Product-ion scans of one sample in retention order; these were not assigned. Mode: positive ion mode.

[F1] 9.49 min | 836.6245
184.0729 22
519.4422 11
537.4520 14
549.4869 20
551.4989 25
563.4658 42
577.5178 201
777.5874 22
819.6938 28
836.6276 999

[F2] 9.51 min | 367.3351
88.1128 999
89.1161 339
280.0988 30
322.3183 36
367.3389 138

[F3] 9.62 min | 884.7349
549.4877 32
573.4863 149
575.5040 359
577.5172 37
599.4996 18
601.5172 24
625.5226 30
849.6957 22
867.7009 147
884.7393 999

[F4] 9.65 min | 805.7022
59.0619 56
413.2710 28
414.2701 23
415.2711 17
506.4211 11
576.4887 11
603.5151 11
746.4752 14
795.6456 23
805.6998 999

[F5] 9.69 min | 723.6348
59.0621 19
495.2701 7
551.3270 13
607.3728 10
607.3981 16
663.4487 112
664.4552 9
721.2247 7
723.6255 999

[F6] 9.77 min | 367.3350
88.1132 999
89.1162 335
145.0993 13
147.1167 16
159.1170 15
280.0989 21
322.3120 43
367.3355 335

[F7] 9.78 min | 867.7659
521.4554 724
522.4608 999
546.4603 128
548.4758 154
594.5127 286
596.4747 165
600.5071 197
622.4899 181
624.5074 156
850.7039 576

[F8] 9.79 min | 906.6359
355.0688 40
575.5110 57
577.5185 52
591.5322 69
607.5294 94
619.5280 89
821.6678 177
848.6846 450
889.7327 44
906.6368 999

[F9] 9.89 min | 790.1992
184.0714 663
185.0744 335
517.4241 317
549.5063 154
551.5000 999
551.5209 231
577.5029 344
577.5240 158
579.5456 119
605.5504 161

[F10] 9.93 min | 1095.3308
59.0651 57
1095.3162 999

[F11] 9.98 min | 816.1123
125.0076 72
184.0726 999
516.5115 51
517.4486 81
543.4240 83
551.5099 42
575.5077 107
577.5367 139
758.6116 74
797.6943 57

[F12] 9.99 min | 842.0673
184.0706 289
521.4640 442
549.4929 318
575.5049 667
577.5156 452
577.5453 495
599.5150 474
603.5224 999
806.7471 330
825.6902 556

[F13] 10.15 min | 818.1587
184.0737 408
521.4523 876
545.4589 932
547.4462 608
551.5037 808
575.4969 330
577.5122 999
579.5405 639
605.5499 290
800.8009 278

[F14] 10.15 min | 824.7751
524.4677 589
525.4747 585
526.4832 404
549.4780 677
550.4814 999
551.4868 976
552.4969 530
577.5108 425
578.5115 648
579.5169 506

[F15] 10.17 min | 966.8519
88.1132 196
575.5053 14
577.5171 169
603.5297 17
651.5387 8
653.5644 6
693.5499 8
949.7902 32
963.7794 8
966.8469 999

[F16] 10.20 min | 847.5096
547.4725 517
548.4763 517
549.4872 999
550.4903 800
573.4874 917
574.4910 812
575.5024 850
576.5058 757
602.5236 513
830.7330 454

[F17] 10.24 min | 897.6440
549.4864 458
550.4909 660
551.5035 496
552.5074 737
575.5024 550
576.5059 952
577.5193 539
578.5225 860
624.5067 999
880.7489 936

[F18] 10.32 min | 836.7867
537.4802 614
538.4885 459
539.4938 616
562.4933 757
563.4952 999
565.5128 348
576.5059 418
577.5147 728
578.5195 491
579.5212 585

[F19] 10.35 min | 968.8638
88.1134 152
577.5170 17
625.5317 7
951.7948 9
953.8032 5
968.8654 999

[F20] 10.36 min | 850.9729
549.4875 495
550.4906 863
551.4932 876
552.5063 319
553.5109 317
575.5034 463
576.5060 874
577.5094 999
578.5208 677
579.5243 721

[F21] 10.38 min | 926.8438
577.5151 274
578.5223 466
579.5259 400
604.5388 408
605.5410 414
626.5234 559
627.5270 661
652.5378 449
653.5427 578
909.7830 999

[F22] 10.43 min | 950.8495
575.5029 222
577.5182 327
601.5201 271
603.5366 711
629.5476 188
649.5195 235
651.5356 999
653.5511 436
677.5512 427
933.7935 986

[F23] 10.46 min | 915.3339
59.0625 13
609.8668 56
610.8741 493
611.8809 520
612.8865 344
613.8920 135
614.8959 20
896.8757 8
912.4184 10
915.3361 999

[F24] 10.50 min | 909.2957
578.5209 113
601.5195 193
602.5212 164
603.5348 159
604.5367 171
605.8478 110
606.8550 155
627.5315 210
884.7733 109
909.3013 999

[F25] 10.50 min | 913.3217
591.5354 290
592.5377 138
608.8593 222
609.8662 241
610.8723 211
611.8784 128
612.8883 73
894.8657 253
895.8636 285
913.3234 999

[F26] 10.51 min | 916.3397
602.5280 7
610.8723 36
611.8809 389
612.8870 358
613.8911 152
614.8956 15
616.5397 8
618.5571 7
897.8815 12
916.3431 999

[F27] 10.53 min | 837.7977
537.4872 270
538.4902 469
550.4920 135
551.5031 147
552.5090 328
563.5056 453
564.5075 999
566.5198 116
577.5206 151
578.5202 381

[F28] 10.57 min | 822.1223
369.3573 162
521.4471 171
522.4783 513
523.4870 300
548.4725 328
549.4823 999
550.5237 176
551.4845 220
551.5085 147
577.5148 449

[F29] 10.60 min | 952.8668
577.5194 438
603.5368 560
605.5496 373
625.5212 80
631.5693 96
651.5370 472
653.5512 999
655.5642 224
679.5685 446
935.8088 999

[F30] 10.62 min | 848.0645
548.4751 277
549.4908 920
550.4934 559
551.4959 273
573.4906 278
574.4914 725
575.5034 999
576.5079 534
577.5173 477
760.6074 147

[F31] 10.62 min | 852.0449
549.4888 55
550.4918 97
551.5037 517
552.5063 733
577.5190 690
578.5222 999
579.5323 42
580.5358 67
606.5536 35
834.7635 50

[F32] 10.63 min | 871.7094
264.2673 833
265.2721 400
393.3863 89
587.5894 73
614.6188 446
615.6267 999
615.6699 82
784.5928 83
855.7318 188
855.7684 78

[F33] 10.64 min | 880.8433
577.5120 122
578.5211 394
579.5262 816
580.5294 999
581.5339 613
604.5390 181
605.5435 481
606.5455 669
607.5482 464
863.7881 77

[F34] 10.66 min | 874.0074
574.4982 303
575.5032 724
576.5066 999
577.5134 325
578.5223 196
599.4985 336
600.5110 608
601.5194 313
602.5239 280
856.7512 480

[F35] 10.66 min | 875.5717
575.5018 548
576.5064 833
577.5153 622
578.5220 686
601.5184 455
602.5193 999
603.5325 175
604.5388 107
858.7452 61
858.7744 87

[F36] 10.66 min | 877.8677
575.5038 245
576.5071 393
577.5178 785
578.5210 999
579.5338 221
580.5361 347
603.5338 650
604.5375 896
606.5514 87
860.7799 167

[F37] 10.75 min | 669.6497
135.1175 18
147.1173 16
148.1174 17
149.1295 20
161.1305 21
162.1345 17
369.3492 235
370.3550 726
371.3579 999
372.3604 456

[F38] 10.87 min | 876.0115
263.2418 31
575.5026 480
576.5082 897
577.5181 420
578.5222 803
601.5165 463
602.5233 999
603.5341 99
604.5411 103
858.7581 190

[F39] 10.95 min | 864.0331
563.5386 480
564.5425 999
577.5228 107
578.5237 213
589.5545 346
590.5587 815
592.5731 36
603.5355 21
604.5384 59
846.8005 249

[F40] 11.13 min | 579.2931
301.1416 999
579.2949 182

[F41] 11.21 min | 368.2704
88.1128 999
89.1160 490
90.1194 68
102.1273 18
199.9631 49
302.1380 24
323.3111 53
351.2181 25
351.2443 17
368.2701 652

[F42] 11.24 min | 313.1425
65.0379 29
91.0542 711
149.0225 999
205.0842 334
239.0640 46
252.9978 40
269.0322 62
271.9450 35
281.2490 92
313.1453 595

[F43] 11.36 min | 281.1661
121.0288 38
122.0324 36
123.0327 31
149.0220 553
150.0259 804
151.0276 999
205.0848 35
206.0887 81
207.0909 168
281.1639 224

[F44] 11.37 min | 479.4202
88.1124 999
89.1156 227
413.2706 12

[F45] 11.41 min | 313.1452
91.0548 769
104.9902 33
149.0228 999
205.0878 360
226.9910 35
239.0635 68
269.0384 67
278.1495 31
295.2321 60
313.1459 540

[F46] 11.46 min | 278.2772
98.9750 163
104.9905 24
121.0299 34
149.0227 999
158.0107 460
201.0463 16
205.0838 204
218.0410 27
218.0674 62
243.1159 21

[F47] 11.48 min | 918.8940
577.5155 105
603.5347 94
617.5724 45
619.6017 999
621.6274 65
645.6136 962
647.6315 251
673.6546 88
836.6796 44
901.8548 192

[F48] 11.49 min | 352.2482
74.0682 12
74.0975 999
352.2510 501

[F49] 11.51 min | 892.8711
577.5209 98
591.5664 481
593.5851 999
605.5530 137
619.6018 768
621.6243 222
810.6129 74
827.6705 100
857.6987 141
875.8466 218

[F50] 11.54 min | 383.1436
102.1278 13
301.1403 999
383.1440 104

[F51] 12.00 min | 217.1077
98.9751 248
116.1446 37
155.0697 30
157.0193 37
157.1346 25
158.0116 305
173.0797 46
175.9856 47
199.1329 28
217.1040 999

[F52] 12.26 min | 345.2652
104.9923 86
155.0307 149
226.9973 109
229.0995 120
262.9807 362
285.1660 999
309.2385 94
327.2560 123
328.0816 846
345.2613 195

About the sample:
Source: Homo sapiens
Study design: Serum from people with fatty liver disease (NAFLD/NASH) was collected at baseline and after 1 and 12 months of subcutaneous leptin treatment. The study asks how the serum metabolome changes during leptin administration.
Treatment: subcutaneous leptin
Time: 1 month
Clinical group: fatty liver disease (NAFLD)
Material: serum
Method: positive mode QTOF
Data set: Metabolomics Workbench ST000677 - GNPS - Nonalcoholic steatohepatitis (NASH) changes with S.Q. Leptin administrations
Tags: Metabolomics Workbench, ST000677, MS analysis
